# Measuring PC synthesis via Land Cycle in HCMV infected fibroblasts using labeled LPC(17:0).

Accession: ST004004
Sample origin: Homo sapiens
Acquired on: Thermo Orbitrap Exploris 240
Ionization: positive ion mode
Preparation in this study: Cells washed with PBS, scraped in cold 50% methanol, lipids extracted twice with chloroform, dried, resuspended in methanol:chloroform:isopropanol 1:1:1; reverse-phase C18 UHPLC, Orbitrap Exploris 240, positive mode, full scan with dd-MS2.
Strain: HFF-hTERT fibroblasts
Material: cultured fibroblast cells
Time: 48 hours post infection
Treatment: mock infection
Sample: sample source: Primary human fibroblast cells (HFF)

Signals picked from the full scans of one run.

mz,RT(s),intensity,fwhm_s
564.359,1310,1.9e5,4
520.333,1310,1.2e5,5
446.290,1310,8.4e4,9
295.956,1311,1.8e5,10
608.385,1311,1.3e5,4
310.009,1311,8.8e4,14
587.366,1311,8.5e4,6
565.353,1311,7.3e4,7
964.583,1311,6.9e4,4
920.556,1311,6.4e4,5
580.406,1311,6.1e4,18
445.233,1311,1.9e5,7
652.411,1311,7.2e4,7
513.322,1311,6.7e4,4
609.379,1311,5.9e4,10
607.434,1312,1.6e5,17
397.141,1312,1.4e5,39
415.152,1312,1.0e5,320
635.465,1312,1.0e5,15
487.188,1312,5.7e4,16
696.437,1312,5.0e4,7
579.402,1313,1.7e5,18
497.382,1313,1.0e5,11
420.885,1313,8.1e4,12
429.240,1314,1.2e5,20
505.199,1314,8.1e4,30
425.136,1314,6.1e4,16
511.397,1314,4.9e4,12
439.188,1315,8.4e4,16
288.922,1316,1.2e5,31
692.834,1316,8.8e4,11
488.872,1316,6.2e4,12
226.951,1316,3.0e5,7
278.245,1316,2.2e5,569
566.889,1316,2.0e5,12
551.371,1316,1.1e5,21
760.822,1316,7.5e4,10
663.496,1316,5.6e4,40
242.925,1316,5.3e4,16
498.901,1317,2.2e5,12
379.131,1317,2.0e5,19
634.876,1317,1.6e5,10
770.850,1317,1.3e5,9
608.877,1317,6.8e4,12
631.393,1317,6.2e4,9
906.824,1317,5.6e4,9
719.854,1317,5.1e4,9
446.888,1317,5.0e4,16
430.914,1318,3.2e5,13
702.863,1318,2.0e5,10
838.837,1318,1.2e5,9
556.860,1318,6.2e4,13
624.847,1318,5.4e4,12
362.926,1319,1.1e5,12
540.890,1319,5.7e4,12
447.904,1319,5.3e4,16
425.174,1319,5.3e4,25
424.897,1319,4.9e4,18
209.117,1341,1.5e5,7
209.117,1348,1.2e5,15
379.014,1353,3.4e5,3
209.117,1364,9.9e4,5
209.117,1367,1.1e5,22
209.117,1394,8.7e4,27
214.918,1411,8.1e4,87
282.905,1418,7.8e4,71
350.892,1432,8.0e4,86
209.117,1575,7.9e4,161
419.243,1585,8.0e4,81
274.274,1589,1.2e5,16
295.190,1589,6.0e4,19
484.269,1589,2.9e5,80
209.117,1590,2.3e5,12
277.180,1592,8.0e4,32
358.201,1593,6.3e5,86
720.410,1593,6.7e4,12
221.117,1594,1.0e5,21
453.225,1594,8.5e4,12
448.269,1594,8.3e4,15
521.327,1594,4.9e4,7
725.365,1594,6.2e4,12
660.353,1594,6.1e4,10
704.515,1595,9.1e4,12
302.305,1595,7.8e4,11
327.078,1595,6.0e4,6
418.259,1596,3.3e5,51
209.117,1596,3.0e5,44
423.214,1596,2.8e5,81
558.421,1596,8.6e4,14
892.540,1596,7.4e4,7
299.062,1596,6.0e4,22
848.514,1596,5.7e4,10
936.566,1596,5.6e4,7
646.473,1596,5.2e4,16
616.463,1597,1.5e5,15
660.489,1597,1.2e5,16
531.272,1597,9.2e4,17
467.262,1597,7.8e4,16
550.353,1597,6.9e4,15
514.395,1597,6.5e4,20
